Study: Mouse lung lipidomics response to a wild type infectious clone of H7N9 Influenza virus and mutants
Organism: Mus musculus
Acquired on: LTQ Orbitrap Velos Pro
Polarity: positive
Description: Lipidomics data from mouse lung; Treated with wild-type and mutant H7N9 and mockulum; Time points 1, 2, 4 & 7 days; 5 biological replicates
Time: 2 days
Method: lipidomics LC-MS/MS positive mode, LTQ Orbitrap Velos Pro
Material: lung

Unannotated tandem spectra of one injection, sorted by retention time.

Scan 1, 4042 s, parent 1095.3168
1077.836 100, 1049.995 42, 1035.132 42, 981.095 38, 1036.135 34, 949.400 33, 659.708 33, 1033.333 32
876.289 31, 976.010 29, 468.351 24, 1048.767 24, 647.682 22, 902.968 22, 661.643 20, 965.822 20
239.283 20, 270.274 19, 521.561 18, 920.963 18, 1052.117 18, 479.447 18, 796.149 17, 836.960 11
444.456 10

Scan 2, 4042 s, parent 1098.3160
1039.135 100, 997.616 97, 1054.173 94, 1069.785 88, 995.165 81, 881.845 79, 755.252 79, 905.034 67
307.208 65, 359.145 61, 724.850 47, 341.046 43, 973.742 40, 445.246 39, 266.960 38, 699.582 37
1023.892 34, 1013.969 32, 722.691 29, 355.034 23, 716.691 23

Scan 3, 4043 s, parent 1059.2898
221.083 100, 149.044 99, 357.066 81, 355.068 71, 301.057 68, 356.068 67, 299.060 63, 225.042 61
281.050 56, 361.024 55, 300.061 50, 358.066 46, 359.028 43, 223.079 43, 360.028 43, 283.047 42
282.050 38, 239.093 38, 222.084 37, 285.008 35, 227.038 30, 151.041 27, 167.055 26, 226.041 26
343.015 25, 286.009 25, 240.093 23, 302.059 23

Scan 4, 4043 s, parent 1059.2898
357.043 100, 355.051 69, 356.062 66, 358.033 61, 431.088 49, 280.993 47, 282.978 43, 505.093 35
281.984 33, 359.066 32, 432.091 31, 430.092 31, 506.121 30, 504.132 24, 429.068 22, 342.984 21
507.107 21, 284.030 18, 266.949 18, 433.095 17, 1042.388 14, 342.025 14, 268.934 13, 344.007 12
267.973 12, 341.004 12, 508.191 11, 503.083 11

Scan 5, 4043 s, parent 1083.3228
1066.172 100, 1048.087 56, 429.242 50, 1038.138 42, 1067.195 42, 507.372 31, 801.727 31, 1008.206 29
1027.873 29, 1068.186 28, 268.958 26, 355.088 23, 281.156 22, 506.287 22, 343.086 22, 509.339 21
326.110 21, 357.108 20, 283.040 19, 1007.206 18, 505.394 18, 964.082 17, 837.926 17, 962.067 17
323.266 17, 677.716 17, 418.284 16, 1069.108 16

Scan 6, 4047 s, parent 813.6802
184.018 100, 795.762 28, 628.623 16, 753.668 7, 754.699 3, 794.891 3, 627.684 2, 796.818 2
599.680 2, 629.575 2, 208.003 1, 185.021 1

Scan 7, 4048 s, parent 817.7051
184.048 100, 800.801 32, 799.829 28, 576.576 17, 185.005 16, 798.798 13, 496.516 13, 495.523 12
550.570 10, 575.586 9, 549.566 7, 572.587 7, 578.624 6, 544.532 5, 543.610 5, 524.558 5
186.056 4, 548.543 4, 782.813 4, 571.646 3, 577.599 3, 547.519 3, 520.557 3, 523.545 3
603.649 3, 574.568 3, 546.628 3, 602.649 3

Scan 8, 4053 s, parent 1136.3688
1119.169 100, 1120.134 94, 1077.424 32, 1076.180 31, 729.698 17, 523.321 15, 810.716 15, 1093.047 15
1010.055 14, 1092.105 14, 1102.079 14, 1005.110 13, 858.806 12, 841.589 12, 1065.268 12, 1080.030 12
589.668 11, 942.728 11, 1078.619 11, 1073.637 11, 812.660 11, 871.877 10, 838.646 10, 917.088 10
502.450 10, 1085.991 10, 809.702 10, 997.509 10

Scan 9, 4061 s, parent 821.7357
549.526 100, 548.539 67, 550.502 58, 804.785 25, 803.803 21, 547.522 17, 577.539 7, 521.550 7
578.556 5, 576.603 4, 522.565 4, 520.549 4, 571.634 3, 565.450 3, 762.687 2, 551.330 2
593.510 2, 575.620 2, 523.547 1, 519.473 1, 786.752 1, 785.774 1, 567.491 1, 603.729 1
803.089 1

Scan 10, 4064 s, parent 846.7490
184.072 100, 591.437 31, 543.435 27, 185.076 19, 521.457 18, 597.486 17, 593.451 15, 95.084 13
308.126 12, 159.166 11, 195.831 11, 573.500 10, 503.548 10, 685.024 10, 735.809 10, 621.484 10
125.958 9, 638.476 9, 299.367 9, 404.080 9, 103.932 9, 122.120 9, 204.831 8, 357.247 8

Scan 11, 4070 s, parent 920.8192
903.777 100, 623.556 23, 573.538 17, 575.530 14, 577.561 13, 574.523 10, 649.565 10, 599.561 10
885.818 9, 619.664 9, 625.642 9, 597.530 7, 621.655 7, 647.549 6, 601.630 5, 624.594 3
605.639 3, 904.808 3, 593.554 3, 875.878 2, 576.607 2, 313.229 2, 857.886 2, 591.677 2
604.769 2, 311.252 1, 646.624 1, 600.577 1

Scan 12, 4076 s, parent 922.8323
905.858 100, 625.607 14, 574.607 10, 624.623 10, 575.562 10, 651.616 9, 605.639 9, 650.617 9
887.846 8, 601.590 7, 837.877 6, 623.580 6, 600.640 6, 577.655 6, 904.894 4, 627.582 4
599.654 4, 573.659 4, 621.638 4, 626.686 3, 603.652 3, 649.711 3, 579.605 2, 576.611 2
602.690 2, 906.908 2, 606.643 2, 598.646 2

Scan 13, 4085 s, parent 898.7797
303.230 100, 597.481 91, 641.507 82, 613.480 82, 95.085 79, 575.496 69, 109.101 64, 275.200 57
184.072 56, 321.239 53, 599.508 53, 577.510 52, 615.490 45, 601.506 38, 319.221 37, 377.759 36
91.054 35, 179.142 33, 393.936 32, 93.070 31, 769.743 31, 504.946 30, 724.326 27, 139.185 26
116.026 25

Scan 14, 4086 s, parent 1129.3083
221.083 100, 149.044 93, 355.068 90, 299.060 78, 225.042 75, 359.027 73, 281.050 60, 341.016 49
285.008 49, 239.094 48, 356.069 38, 357.066 34, 300.061 29, 360.027 28, 361.023 26, 415.035 21
282.051 18, 222.083 16, 342.017 16, 429.086 15, 167.055 15, 343.015 15, 286.009 14, 301.057 14
226.042 13, 400.985 13, 344.973 13, 283.047 13

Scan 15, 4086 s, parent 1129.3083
221.083 100, 355.068 94, 149.044 82, 359.027 79, 299.060 79, 225.042 73, 281.050 57, 341.016 49
239.094 46, 356.069 45, 285.008 45, 360.027 34, 300.061 25, 415.035 22, 429.087 18, 342.016 18
167.055 18, 222.084 17, 344.975 17, 282.050 16, 416.035 13, 226.042 12, 430.087 12, 240.095 11
400.984 11, 286.009 11, 418.993 9, 401.986 7

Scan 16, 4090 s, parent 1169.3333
1151.300 100, 1152.139 28, 977.966 23, 1106.646 23, 953.158 20, 1152.908 20, 996.981 20, 1060.744 19
820.743 19, 1112.835 19, 843.785 18, 973.010 18, 895.804 17, 395.362 17, 533.808 17, 898.895 17
950.020 16, 1079.322 15, 1024.067 14, 1070.308 14, 883.986 14, 1142.331 14, 985.986 13, 1126.046 13
993.050 12, 513.526 12, 574.554 12, 916.320 12

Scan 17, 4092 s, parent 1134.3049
431.160 100, 357.104 87, 432.147 86, 433.084 58, 356.146 53, 430.122 46, 343.015 44, 355.104 44
358.119 43, 429.108 37, 359.169 34, 283.057 25, 281.120 24, 342.049 23, 505.248 20, 506.290 18
507.217 18, 434.168 17, 345.090 17, 341.051 17, 1117.169 15, 327.046 15, 282.058 15, 344.124 13
267.059 13, 268.050 12, 284.091 12, 360.153 11

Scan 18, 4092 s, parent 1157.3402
430.201 100, 431.253 73, 1009.195 70, 568.588 69, 575.509 68, 1114.261 65, 1070.988 62, 631.520 59
355.093 54, 325.198 48, 700.958 46, 563.781 45, 838.791 45, 959.056 43, 922.213 41, 473.117 41
268.088 39, 1102.050 39, 341.121 38, 1123.837 37, 654.803 36, 1099.010 35, 344.193 30, 1081.198 28
1148.869 25, 239.170 24, 878.218 24, 586.754 20

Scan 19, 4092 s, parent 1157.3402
1139.386 100, 1112.350 21, 503.163 20, 504.160 19, 983.311 18, 1121.197 18, 1123.668 15, 1116.146 15
325.953 15, 1046.617 14, 356.201 13, 1049.060 12, 1138.660 11, 990.078 11, 966.265 11, 875.563 10
554.613 10, 1097.502 10, 1062.397 10, 355.064 9, 846.381 8, 579.483 8, 902.761 7, 430.262 7
1111.470 7, 953.265 6, 1115.424 6, 867.111 5

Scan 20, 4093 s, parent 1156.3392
1138.074 100, 355.115 47, 1111.533 47, 1120.806 45, 429.209 45, 1139.108 44, 1021.217 21, 1096.332 20
1124.319 19, 983.772 17, 503.150 16, 911.211 16, 1037.874 15, 1093.082 14, 985.051 13, 994.785 12
722.666 11, 534.438 11, 982.060 11, 415.017 11, 1078.994 10, 1060.894 10, 739.863 10, 1127.318 10
933.136 9, 1077.128 9, 851.707 9, 1094.504 9

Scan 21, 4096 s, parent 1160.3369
1115.323 100, 429.119 94, 819.290 88, 503.174 79, 431.217 78, 1129.658 77, 1142.501 75, 401.178 70
955.965 69, 1132.243 69, 929.642 68, 532.137 67, 247.096 66, 1096.431 65, 781.799 64, 1127.329 63
271.135 55, 1048.231 53, 907.821 48, 942.613 48, 1097.482 47, 1143.231 47, 622.477 46, 248.963 45
684.301 44, 341.675 43, 966.887 39, 981.233 38

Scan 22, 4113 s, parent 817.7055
183.981 100, 798.830 21, 799.780 19, 184.966 13, 574.668 6, 588.551 6, 185.970 4, 560.540 3
589.520 2, 587.575 2, 561.572 2, 573.780 2, 575.601 2, 559.443 1

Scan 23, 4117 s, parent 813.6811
183.993 100, 795.795 28, 628.564 14, 794.982 5, 753.724 5, 530.559 3, 754.601 2, 627.609 2
531.635 2, 556.473 1, 572.574 1, 184.996 1, 557.531 1, 208.000 1, 558.553 1

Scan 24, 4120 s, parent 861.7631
844.835 100, 563.619 23, 564.576 19, 562.576 17, 575.585 17, 589.612 15, 590.612 15, 576.580 14
602.635 13, 601.653 12, 843.796 12, 588.604 12, 523.498 11, 561.559 9, 574.580 9, 826.848 8
525.538 7, 600.644 6, 587.582 6, 541.562 6, 551.589 6, 505.483 6, 604.594 6, 552.582 6
565.600 5, 560.630 4, 603.614 4, 845.487 4

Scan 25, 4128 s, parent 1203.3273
221.083 100, 149.044 92, 355.068 90, 225.042 88, 299.060 88, 359.027 85, 281.050 63, 239.094 51
341.017 49, 285.008 48, 360.028 35, 356.068 34, 415.036 30, 300.061 29, 342.016 23, 344.974 20
222.084 19, 167.054 16, 282.050 15, 429.085 14, 226.041 13, 416.036 13, 286.008 12, 400.982 12
240.094 11, 345.976 9, 418.993 8, 266.996 7

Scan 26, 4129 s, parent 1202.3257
221.083 100, 149.044 95, 299.060 93, 359.027 88, 225.042 83, 355.068 77, 281.050 70, 341.016 56
285.008 53, 239.094 48, 415.035 26, 344.975 25, 167.055 21, 400.982 15, 429.086 11, 418.994 10
266.998 9, 207.031 8, 209.010 7, 324.986 7, 326.964 6, 475.001 6, 147.065 5, 227.021 5
283.029 5, 268.978 4, 295.102 3, 460.947 2

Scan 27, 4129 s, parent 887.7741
870.844 100, 589.608 22, 869.945 21, 601.567 19, 588.575 17, 602.693 16, 577.605 14, 590.628 13
578.574 13, 587.559 10, 869.128 8, 852.795 8, 600.554 8, 604.766 7, 591.614 7, 592.591 6
576.625 5, 575.567 5, 603.604 4, 599.710 4, 586.677 4, 871.746 3, 631.407 3, 551.680 2
574.670 2, 623.655 2, 605.694 2, 294.215 2

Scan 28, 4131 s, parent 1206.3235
431.115 100, 355.079 94, 430.128 74, 429.135 72, 357.136 59, 281.034 57, 505.160 54, 341.121 53
343.048 50, 503.170 46, 356.111 43, 432.142 40, 283.144 34, 282.174 33, 506.278 31, 433.153 30
342.140 27, 504.292 27, 1189.387 26, 358.179 19, 1173.299 19, 267.092 17, 1172.427 15, 327.031 15
284.139 15, 359.136 13, 325.081 13, 579.289 11

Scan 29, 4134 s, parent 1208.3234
431.098 100, 432.105 73, 357.061 66, 356.081 64, 433.186 64, 505.143 58, 430.100 52, 343.108 51
358.064 50, 281.031 50, 429.175 49, 283.081 41, 355.110 41, 506.230 38, 359.184 34, 282.041 33
507.162 30, 342.073 28, 1175.405 28, 504.223 28, 344.094 28, 1191.423 27, 341.090 25, 266.975 21
284.082 18, 345.014 16, 1174.725 16, 508.196 15

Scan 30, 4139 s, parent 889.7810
872.695 100, 590.529 37, 618.569 36, 854.786 19, 617.605 18, 592.587 18, 589.599 17, 576.705 15
575.650 14, 591.601 12, 616.551 10, 602.749 10, 574.596 10, 573.600 10, 609.674 6, 601.672 5
870.764 5, 619.591 4, 829.853 3, 844.908 3, 600.532 3, 633.598 3, 758.907 3, 578.752 3
623.594 3, 873.566 3, 615.626 3, 831.957 3

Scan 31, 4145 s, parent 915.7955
898.928 100, 898.155 22, 616.656 17, 604.701 11, 880.718 10, 615.623 9, 603.679 6, 855.980 6
573.610 6, 897.073 5, 635.705 5, 618.709 5, 602.679 4, 575.663 4, 574.726 4, 633.661 3
659.724 3, 870.757 3, 856.971 3, 660.664 3, 601.823 2, 549.584 2, 600.618 2, 841.952 2
599.860 2, 899.702 2, 613.592 2, 868.865 2

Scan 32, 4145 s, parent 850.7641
833.834 100, 577.568 81, 576.555 71, 578.582 60, 551.550 51, 579.583 48, 552.532 43, 575.555 42
550.563 38, 604.606 26, 597.566 24, 553.558 23, 549.547 22, 595.544 19, 605.585 18, 603.531 17
571.608 15, 548.546 14, 574.643 14, 815.820 11, 569.575 10, 623.634 10, 832.794 7, 573.655 5
580.662 4, 602.675 3, 813.879 2, 601.853 2

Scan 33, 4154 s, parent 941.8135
923.957 100, 882.811 91, 881.930 62, 896.807 40, 924.790 37, 576.659 36, 685.741 34, 601.690 29
883.999 27, 857.875 26, 349.342 26, 613.611 25, 348.352 24, 574.679 22, 658.816 22, 625.734 22
896.106 21, 599.732 20, 745.724 20, 659.572 19, 693.800 17, 783.643 16, 547.518 16, 923.008 16
661.735 16, 645.549 15, 871.185 15, 337.335 14

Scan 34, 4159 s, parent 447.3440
289.074 100, 141.088 77, 307.185 35, 85.116 16, 99.070 15, 431.081 8, 149.009 7, 140.048 2
429.462 2, 167.083 2, 289.931 1

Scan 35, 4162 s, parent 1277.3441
355.094 100, 429.085 98, 430.157 54, 281.029 52, 356.088 47, 341.148 45, 503.180 39, 431.196 38
505.146 34, 357.166 29, 1245.323 29, 504.211 28, 342.041 23, 282.096 20, 267.095 15, 327.018 14
342.977 11, 578.252 10, 415.102 9, 1261.533 9, 577.145 9, 295.142 8, 283.085 8, 325.063 8
579.251 7, 326.017 6, 416.135 6, 1023.360 6

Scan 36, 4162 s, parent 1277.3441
355.039 100, 429.083 84, 430.182 56, 503.135 41, 356.004 41, 341.071 38, 281.049 36, 504.098 30
342.003 15, 324.969 12, 282.003 11, 266.932 10, 327.037 9, 1244.333 9, 265.093 8, 415.120 8
1022.345 6, 369.102 6, 1260.334 6, 1242.533 4, 578.441 4, 651.337 4, 577.227 4, 325.981 4
327.969 4, 267.970 3, 356.851 3, 1243.379 3

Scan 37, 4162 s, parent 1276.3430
355.048 100, 429.065 93, 503.103 66, 281.003 41, 340.972 38, 577.093 12, 324.899 11, 327.019 10
1243.442 10, 266.960 9, 415.019 8, 1242.543 5, 369.168 4, 295.057 4, 264.981 3, 651.027 3
355.759 3, 1259.468 2, 1021.336 2, 299.102 2, 725.308 2, 1241.175 2, 429.994 2, 799.235 2
1258.639 2, 1020.439 2, 427.673 1, 947.271 1

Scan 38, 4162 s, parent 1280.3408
355.085 100, 430.159 67, 431.159 65, 357.155 59, 356.120 58, 429.104 55, 281.095 37, 503.186 35
505.139 33, 343.082 30, 504.154 29, 283.115 27, 506.134 26, 341.062 25, 432.129 21, 1247.319 19
342.018 16, 358.119 15, 327.117 15, 282.106 13, 267.083 13, 1246.711 13, 325.025 11, 417.142 11
359.267 10, 344.016 10, 579.210 10, 433.147 9

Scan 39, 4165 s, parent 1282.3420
357.070 100, 431.090 82, 355.063 69, 430.094 57, 432.070 50, 505.137 45, 358.037 43, 356.058 43
342.986 35, 429.056 34, 506.161 33, 507.075 31, 433.069 29, 282.997 29, 281.060 26, 1249.458 24
504.183 23, 503.282 23, 341.025 21, 359.068 20, 281.975 17, 341.991 15, 344.029 14, 326.948 12
434.041 11, 266.993 10, 360.099 10, 345.002 10

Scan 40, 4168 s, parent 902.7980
885.863 100, 645.566 44, 603.575 30, 646.531 26, 602.572 26, 604.587 22, 605.653 21, 573.534 20
601.693 16, 623.557 14, 884.867 11, 574.606 10, 621.566 9, 867.921 7, 606.581 6, 351.247 6
600.543 4, 647.684 4, 628.676 4, 607.728 4, 625.642 3, 552.553 3, 886.756 3, 599.589 2
629.674 2, 352.340 2, 578.689 2, 551.647 2

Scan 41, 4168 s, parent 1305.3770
1288.237 100, 429.274 29, 1288.938 27, 785.921 23, 697.615 23, 1245.403 21, 1159.964 21, 695.842 20
591.480 19, 949.948 18, 911.010 18, 356.110 17, 1218.380 13, 357.008 12, 769.598 10, 430.250 7
1024.186 6, 354.981 6, 1244.425 6

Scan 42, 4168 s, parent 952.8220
935.917 100, 606.612 41, 605.593 35, 607.661 19, 604.665 18, 653.758 15, 652.636 15, 935.291 15
603.706 10, 651.687 8, 671.605 7, 917.872 7, 654.731 6, 602.583 6, 655.661 5, 625.603 4
936.684 3, 628.790 3, 630.778 3, 601.524 3, 493.482 2, 934.371 2, 650.763 2, 509.621 2
765.785 2, 621.610 2, 907.891 2, 627.701 2

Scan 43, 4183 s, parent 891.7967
609.682 100, 611.679 75, 623.651 59, 635.694 51, 874.957 50, 620.789 30, 592.657 28, 591.794 27
621.571 26, 576.635 25, 552.015 23, 575.762 22, 856.992 21, 604.676 20, 831.891 19, 873.743 15
549.602 14, 603.728 14, 637.683 13, 618.721 13, 589.695 12, 578.591 12, 577.625 12, 612.599 12
634.726 12, 613.658 12, 534.594 11, 579.628 10

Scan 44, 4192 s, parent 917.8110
618.615 100, 900.947 82, 900.086 51, 617.598 45, 601.642 39, 577.643 37, 602.594 33, 882.842 32
858.892 30, 899.234 27, 604.634 27, 661.532 25, 635.703 22, 578.719 20, 859.750 19, 590.665 18
576.602 17, 637.738 17, 883.667 16, 620.643 15, 634.667 15, 857.844 15, 685.651 14, 616.581 14
611.581 13, 603.703 13, 551.655 13, 575.654 13

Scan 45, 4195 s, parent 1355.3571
1355.371 100, 431.301 46, 430.207 40, 356.986 39, 1337.595 28, 429.079 16, 342.941 12, 283.105 6
1322.606 6, 281.129 5

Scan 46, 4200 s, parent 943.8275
926.048 100, 883.961 43, 687.696 41, 575.683 40, 884.956 34, 615.704 26, 578.571 22, 601.637 20
576.607 19, 661.797 17, 925.341 13, 603.810 12, 663.698 12, 800.969 12, 926.870 12, 686.572 11
901.119 11, 577.740 11, 393.292 10, 660.710 10, 898.960 10, 349.419 10, 725.641 9, 614.786 9
351.343 9, 604.606 9, 873.661 9, 774.022 8

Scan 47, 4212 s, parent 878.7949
861.891 100, 604.611 82, 579.613 64, 578.617 64, 605.620 61, 603.658 54, 580.630 54, 577.615 45
581.627 31, 597.586 27, 623.546 22, 576.605 21, 606.661 15, 602.622 14, 599.638 14, 843.998 12
575.627 12, 860.877 7, 607.736 6, 553.628 5, 595.644 4, 601.633 4, 582.667 4, 625.636 3
863.132 3, 552.562 2, 583.779 2, 574.657 2

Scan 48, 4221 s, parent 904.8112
887.909 100, 605.618 32, 604.612 31, 603.607 31, 623.607 30, 602.597 21, 606.639 21, 649.624 21
607.630 18, 625.585 15, 621.588 14, 630.712 12, 601.599 12, 869.893 11, 579.605 11, 631.664 10
580.709 10, 886.888 10, 627.600 9, 599.574 8, 578.579 7, 608.636 7, 629.611 6, 581.594 6
609.712 5, 573.584 4, 888.790 4, 577.605 3

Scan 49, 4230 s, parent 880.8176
580.615 100, 579.605 83, 581.617 65, 606.604 61, 599.575 55, 607.625 47, 605.610 38, 625.645 38
863.889 33, 578.586 29, 604.641 16, 577.611 14, 597.616 14, 623.682 9, 862.821 7, 598.545 7
603.667 6, 608.711 3, 624.616 3, 582.444 2, 600.577 2, 541.630 2, 524.603 1, 576.629 1
552.322 1, 845.821 1, 627.449 1, 861.833 1

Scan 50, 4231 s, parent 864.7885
591.567 100, 590.645 68, 565.563 67, 577.549 65, 564.543 49, 579.601 43, 566.541 43, 567.570 42
847.795 38, 578.578 38, 576.577 38, 563.555 25, 589.538 21, 605.592 19, 593.573 18, 604.581 18
549.542 14, 575.614 13, 592.636 12, 562.604 10, 619.749 7, 829.948 6, 607.698 5, 606.703 5
551.649 5, 603.577 4, 550.519 3, 561.590 3

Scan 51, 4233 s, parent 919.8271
623.616 100, 901.876 80, 637.674 78, 639.613 58, 902.916 49, 663.625 47, 620.644 46, 603.036 35
621.673 31, 859.684 27, 856.817 25, 603.662 24, 552.736 22, 601.609 22, 597.612 22, 599.611 22
578.605 19, 618.579 18, 607.172 17, 613.732 16, 619.687 15, 649.630 15, 615.597 14, 651.879 14
617.769 13, 577.541 13, 855.808 13, 633.524 13
